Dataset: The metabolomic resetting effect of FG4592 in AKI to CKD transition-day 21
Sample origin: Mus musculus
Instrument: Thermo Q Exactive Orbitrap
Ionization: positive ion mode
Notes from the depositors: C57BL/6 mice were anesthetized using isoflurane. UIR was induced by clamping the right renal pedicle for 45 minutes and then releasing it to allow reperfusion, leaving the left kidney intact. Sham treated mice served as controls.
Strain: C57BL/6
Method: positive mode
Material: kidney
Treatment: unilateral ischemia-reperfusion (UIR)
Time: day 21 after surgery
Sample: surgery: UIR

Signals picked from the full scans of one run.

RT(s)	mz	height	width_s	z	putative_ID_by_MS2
103	149.0	2.3e7	8	-
103	203.1	5.4e6	10	-
103	186.1	4.5e6	6	-	C8H16N3S+
103	240.1	4.4e6	6	-
103	175.1	2.9e6	9	-
106	236.1	4.1e6	6	-
108	259.1	4.3e6	4	1	C10H15N2O6+
108	243.1	3.6e6	6	1
109	100.1	3.0e7	9	1
109	279.2	2.2e7	4	1
109	269.0	9.2e6	6	1	C7H13N2O5S2+
109	229.1	6.2e6	6	1
109	206.1	3.2e6	4	1
112	100.1	3.2e7	4	-
112	279.2	2.5e7	6	1
112	149.0	2.4e7	10	1
112	324.2	3.1e6	10	-
114	203.1	1.8e7	7	1
115	279.2	2.2e7	6	1
115	148.0	5.5e6	6	1	C5H10NO2S+
117	100.1	3.3e7	14	1
117	277.1	4.8e6	6	1	.gamma.-Glutamyl-L-glutamic Acid, C10H16N2O7 [M+H]+
117	174.1	3.3e6	6	-	C7H12NO4+
120	149.0	2.2e7	8	-
121	279.2	2.3e7	15	-
123	358.1	1.1e7	4	-	C15H20NO9+
123	348.1	9.2e6	6	1	C10H15N5O7P+
123	162.1	8.6e6	5	1
123	130.1	8.3e6	5	1
123	173.1	6.6e6	5	-
123	146.1	5.3e6	4	1	C5H12N3O2+
123	123.1	4.7e6	8	-
123	191.0	4.1e6	4	-
123	182.1	3.9e6	4	1	C10H16NO2+
124	137.0	1.1e9	5	1
124	150.1	2.0e8	9	1
124	133.0	6.4e7	5	1	C5H9O2S+
124	202.2	5.8e7	3	1
124	273.1	2.5e7	3	1
124	124.1	2.0e7	8	1
124	280.1	1.8e7	3	1	C11H22NO7+
124	104.1	9.9e6	3	1	C4H10NS+
124	176.1	9.3e6	5	1
124	286.1	8.2e6	3	1
124	312.1	7.4e6	3	1
124	158.1	4.8e6	5	1	C8H16NO2+
124	250.1	4.2e6	3	-
124	205.1	4.0e6	3	1
124	134.0	4.0e6	5	-
124	217.2	3.7e6	8	1	C10H21N2O3+
124	294.1	3.4e6	3	-
124	119.0	3.1e6	5	1
125	150.1	1.1e8	6	1
125	153.0	4.8e7	5	1
125	138.0	3.7e7	3	1
125	133.0	3.7e7	5	1	C5H9O2S+
125	113.0	3.4e7	5	1
125	130.0	2.1e7	6	1
125	182.1	1.7e7	5	1
125	205.1	9.5e6	8	1
125	213.1	7.9e6	6	1
125	248.1	6.0e6	6	1	CAR 4:0;O, C11H21NO5 [M+H]+
125	262.1	3.5e6	9	1	C11H20NO6+
126	137.0	2.2e8	4	1
126	150.1	3.7e7	4	1
126	136.1	2.9e7	4	1	C8H10NO+
126	165.1	2.6e7	9	1
126	149.0	2.0e7	5	-
126	183.1	1.1e7	8	1
126	124.1	4.8e6	4	1
126	205.1	3.7e6	5	-
128	137.0	5.0e7	6	1
128	136.1	4.6e7	9	1	C8H10NO+
128	165.1	4.1e7	5	1
128	123.1	3.2e7	4	1
128	100.1	3.1e7	8	-
128	183.1	1.8e7	6	1
128	123.0	1.4e7	5	1
128	204.1	9.2e6	4	-	C9H18NO4+
128	147.0	8.2e6	4	1
128	119.0	6.2e6	8	-
128	153.0	5.6e6	6	1
129	149.0	2.1e7	4	-
130	123.0	2.9e6	4	1
132	100.1	3.0e7	7	-
132	149.0	2.2e7	7	1
132	123.1	1.8e7	13	1
132	182.1	1.6e7	4	1
132	268.1	9.5e6	10	1
132	136.1	4.4e6	4	-
135	279.2	2.6e7	9	-
135	149.0	2.4e7	6	1
135	130.1	5.9e6	6	1
138	100.1	3.2e7	6	1
141	279.2	2.5e7	13	1
141	149.0	2.5e7	11	1
141	137.0	7.0e6	13	-
141	113.0	3.9e6	12	-
142	100.1	3.4e7	8	1
145	205.1	2.9e6	18	-
147	100.1	3.6e7	10	1
147	149.0	2.3e7	12	-
147	324.2	4.6e6	25	1	C18H30NO4+
147	194.1	3.4e6	10	1
148	127.0	2.9e6	13	1
150	132.1	9.4e6	6	1	C6H14NO2+
150	150.1	7.7e6	7	1	Methionine, C5H11NO2S [M+H]+
150	123.1	7.2e6	9	-
152	132.1	3.9e7	6	1	C6H14NO2+
152	324.2	4.3e6	12	-	C18H30NO4+
154	86.1	1.1e7	12	1
157	132.1	7.0e7	6	1
157	137.0	1.3e7	6	-
157	123.1	1.1e7	12	-
157	130.0	5.3e6	12	-
157	133.1	5.1e6	12	1
160	130.1	4.9e6	6	-
161	132.1	5.3e7	6	1
161	137.0	4.1e7	4	1
161	279.2	2.5e7	21	-
164	137.0	1.1e8	5	1
164	100.1	3.3e7	16	-
166	138.0	5.9e6	9	1
167	137.0	6.4e7	15	1
169	123.1	3.5e6	22	-
170	100.1	3.4e7	12	-
170	130.0	9.3e6	13	-
172	279.2	2.4e7	18	-
172	149.0	2.1e7	7	1
173	324.2	4.6e6	25	1	C18H30NO4+
175	130.0	1.7e7	6	1
176	118.1	5.4e6	8	-
178	130.0	1.8e7	9	1
178	269.1	3.9e6	21	-
179	100.1	3.1e7	6	1
179	279.2	2.2e7	6	-
182	132.1	5.2e7	5	-
184	86.1	1.1e7	6	1
185	149.0	2.3e7	21	1
185	130.1	5.1e6	6	-
185	118.1	4.5e6	9	1
186	132.1	1.3e8	7	1
186	294.2	3.0e6	9	1
188	132.1	1.3e8	9	1
188	279.2	2.4e7	13	-
188	86.1	1.7e7	10	1
188	153.0	6.3e6	5	1
188	118.1	4.4e6	10	1
191	100.1	3.2e7	12	-
192	132.1	1.2e8	6	1
192	153.0	1.8e7	7	1
194	100.1	3.0e7	6	1
195	149.0	2.2e7	7	1
197	118.1	5.2e6	7	1
197	137.0	5.0e6	6	-
198	149.0	2.3e7	6	1
198	130.0	5.0e6	7	-
201	100.1	3.1e7	7	-
201	149.0	2.1e7	6	-
201	118.1	5.0e6	6	1
201	130.1	4.2e6	6	-
207	100.1	3.2e7	5	1
207	149.0	2.3e7	13	-
209	118.1	5.5e6	13	-
212	182.1	8.0e6	6	1
215	136.1	5.4e6	6	1
215	130.1	4.3e6	6	-
216	100.1	3.5e7	13	1
216	182.1	2.4e7	6	1
216	149.0	2.2e7	8	1	C8H5O3+
216	118.1	5.3e6	11	1
218	165.1	5.2e6	8	1
218	130.0	4.8e6	20	-
218	137.0	3.7e6	6	1
219	149.0	2.1e7	8	1	C8H5O3+
219	86.1	4.3e6	9	1
221	132.1	2.8e7	8	1	C6H14NO2+
224	149.0	2.1e7	5	1	C8H5O3+
224	86.1	3.3e6	11	1
227	132.0	3.1e6	15	-
227	150.0	2.8e6	60	-
230	130.1	4.5e6	10	1
231	149.0	2.1e7	9	-
233	100.1	3.2e7	19	1
239	100.1	3.1e7	6	-
239	279.2	2.5e7	9	-
239	149.0	2.3e7	11	1
239	86.1	7.1e6	8	1
240	132.1	5.6e7	11	1
240	130.0	4.7e6	17	1
242	132.1	6.8e7	11	1
243	132.1	6.0e7	6	1
243	130.1	4.1e6	6	-
243	137.0	3.5e6	6	1
246	149.0	2.1e7	6	-
251	149.0	2.2e7	7	-
251	130.1	4.6e6	6	-
254	149.0	2.1e7	6	-
255	279.2	2.4e7	24	-
257	118.1	5.4e6	21	-
258	149.0	2.0e7	8	-
258	324.2	5.5e6	158	1	C18H30NO4+
263	100.1	3.4e7	20	1
266	279.2	2.1e7	8	-
267	149.0	2.0e7	9	-
269	132.1	3.4e6	6	-
270	100.1	3.5e7	6	-
270	149.0	2.2e7	9	-
270	118.1	5.4e6	12	1
270	137.0	4.0e6	50	1
272	130.0	5.0e6	17	1
273	100.1	3.2e7	6	1
273	279.2	2.2e7	8	-
279	100.1	3.2e7	11	1
279	130.0	4.8e6	11	-
279	132.1	3.5e6	12	-
281	149.0	2.0e7	8	1
285	100.1	3.2e7	8	-
285	149.0	1.9e7	8	-
285	130.1	4.3e6	6	1
293	130.1	4.8e6	6	1
295	118.1	4.9e6	6	-
295	132.1	2.8e6	4	1
296	279.2	2.2e7	35	-
296	130.0	5.1e6	9	1
298	149.0	1.8e7	8	-
302	149.0	2.1e7	15	1
302	137.0	1.8e7	6	1
302	130.1	4.3e6	6	-
302	269.1	3.5e6	5	-
304	100.1	3.2e7	16	-
304	137.0	2.9e7	6	1
304	284.1	2.9e6	6	-
305	137.0	1.4e7	4	1
305	130.0	5.2e6	23	-
305	118.1	4.8e6	9	1
308	149.0	2.0e7	6	-
310	100.1	2.9e7	6	1
310	194.1	3.2e6	12	-
313	132.1	3.1e6	34	1
314	100.1	3.2e7	9	-
316	194.1	4.2e6	6	1
323	100.1	3.1e7	9	1
325	279.2	2.1e7	14	-
330	149.0	2.0e7	24	1
333	297.0	3.4e7	8	1
333	149.0	1.9e7	6	1
334	118.1	5.9e6	41	1
334	269.0	3.3e6	6	1	C7H13N2O5S2+
334	319.0	3.1e6	6	1	C8H12N2NaO6S2+
337	279.2	2.0e7	6	-
340	149.0	1.9e7	7	-
340	166.1	3.8e6	5	1
342	167.1	9.6e6	4	1
343	279.2	2.0e7	12	1
343	130.1	4.2e6	7	1
343	132.1	3.1e6	4	1
344	166.1	2.3e8	6	1
344	120.1	1.1e8	6	1	C8H10N+
346	328.1	4.5e6	9	1
347	166.1	2.5e8	4	1
347	120.1	1.2e8	7	1
349	279.2	2.0e7	6	-
351	100.1	3.3e7	29	-
351	149.0	1.9e7	9	-
352	279.2	2.0e7	6	-
352	149.0	1.8e7	11	-
352	118.1	4.6e6	12	-
352	137.0	3.3e6	55	-
352	132.1	3.1e6	9	1
355	100.1	3.1e7	9	-
355	279.2	2.0e7	12	-
355	132.1	2.9e6	5	1
357	149.0	1.8e7	8	-
363	149.0	1.8e7	6	-
363	324.2	3.0e6	26	-	C18H30NO4+
364	220.1	1.3e7	6	1	pantothenic acid, C9H17NO5 [M+H]+
364	359.1	2.8e6	6	-
372	279.2	2.0e7	17	-
372	149.0	1.9e7	14	-
372	118.1	4.7e6	23	-
375	100.1	3.2e7	14	-
378	130.1	4.0e6	6	-
381	243.7	5.8e6	5	-
381	485.4	4.3e6	5	1
381	521.3	4.0e6	5	1
384	100.1	3.0e7	6	1
384	132.1	2.9e6	4	1
386	279.2	2.1e7	15	1
386	149.0	2.0e7	17	-
387	100.1	3.6e7	17	1
387	118.1	5.0e6	26	-
387	132.1	3.1e6	8	1
387	324.2	2.9e6	50	-	C18H30NO4+
390	279.2	1.8e7	8	-
390	130.1	4.2e6	6	1
393	130.0	5.1e6	27	-
393	83.1	3.0e6	64	-	C4H7N2+
395	149.0	1.8e7	8	-
402	200.0	1.4e8	4	1
402	205.1	6.4e7	4	1	C11H13N2O2+
402	217.1	8.1e6	6	-
402	155.0	4.0e6	6	1
402	146.1	3.6e6	6	1
402	137.0	3.1e6	6	1
404	201.1	5.5e7	6	1
404	156.0	5.2e7	4	1
404	100.1	3.3e7	16	1
404	188.1	2.6e7	6	-
404	155.0	1.4e7	4	1
404	256.8	8.2e6	4	-
404	118.1	6.7e6	4	1
404	118.1	5.3e6	11	1
404	257.2	3.4e6	6	-
404	119.1	2.9e6	6	1
405	202.0	1.1e8	4	1
405	154.0	9.9e7	4	1	C8H9ClN+
405	149.0	1.7e7	9	1
405	188.1	4.5e6	9	-
407	130.0	5.0e6	32	-
407	83.1	3.4e6	17	-	C4H7N2+
408	200.0	1.7e7	5	1
410	279.2	1.9e7	23	-
410	149.0	1.8e7	11	-
411	149.0	1.7e7	6	-
415	100.1	3.1e7	14	-
415	316.2	3.1e6	8	-
418	149.0	1.7e7	6	-
419	100.1	3.0e7	8	-
424	132.1	2.9e6	17	1	C6H14NO2+
427	114.1	3.2e6	15	1
428	149.0	1.7e7	9	-
431	100.1	3.1e7	12	-
431	149.0	1.8e7	6	-
431	118.1	4.6e6	26	-
431	83.1	3.3e6	22	-	C4H7N2+
435	100.1	3.0e7	6	-
435	130.1	4.5e6	6	1
441	130.1	4.7e6	6	1
441	317.2	4.7e6	5	-
441	132.1	2.8e6	6	1	C6H14NO2+
442	279.2	1.9e7	23	-
442	130.2	6.2e6	8	1
444	149.0	1.8e7	18	1
444	132.1	3.0e6	6	1
445	100.1	3.2e7	17	-
445	118.1	4.4e6	32	1
445	144.1	3.0e6	6	-
448	130.0	5.0e6	11	-
448	147.9	4.6e6	6	1
448	145.9	4.5e6	6	-
451	294.9	3.6e6	6	-
451	599.4	2.9e6	6	1
453	100.1	3.2e7	6	-
454	377.1	5.4e6	8	-	Riboflavin, C17H20N4O6 [M+H]+
457	279.2	1.8e7	17	-
457	149.0	1.8e7	11	-
459	132.1	2.9e6	11	-
461	149.0	1.7e7	6	-
462	100.1	3.2e7	12	-
464	279.2	1.8e7	17	-
465	149.0	1.7e7	5	-
467	149.0	1.7e7	9	-
468	132.1	2.8e6	9	-	C6H14NO2+
473	100.1	3.1e7	23	-
473	149.0	1.7e7	6	-
476	279.2	1.7e7	9	-
478	149.0	1.7e7	8	-
482	149.0	1.7e7	6	1
484	132.1	3.1e6	28	1	C6H14NO2+
485	130.0	5.2e6	42	-
487	118.1	4.5e6	31	1
488	279.2	1.9e7	11	-
493	279.2	1.7e7	8	-
497	149.0	1.7e7	14	-
502	194.1	3.3e6	6	1	C10H11NO3 [M+H]+
504	279.2	1.8e7	8	-
504	149.0	1.7e7	8	-
507	100.1	3.2e7	25	-
507	149.0	1.7e7	9	-
508	118.1	4.1e6	17	1
511	130.1	5.3e6	6	1
514	149.0	1.7e7	17	1
514	132.1	2.9e6	15	1	C6H14NO2+
516	100.1	3.1e7	8	-
525	279.2	1.7e7	6	-
525	118.1	4.0e6	19	-
527	100.1	3.1e7	6	1
527	198.1	8.6e6	8	1	C14H16N+
528	279.2	1.8e7	18	-
528	149.0	1.7e7	23	-
528	130.0	5.7e6	21	-
530	242.2	6.0e6	5	1	C16H20NO+
536	100.1	3.2e7	8	-
538	149.0	1.8e7	6	-
540	430.2	4.1e6	6	-
543	149.0	1.7e7	7	-
546	149.0	1.8e7	15	-
548	279.2	1.9e7	15	-
548	83.1	6.1e6	113	-	C4H7N2+
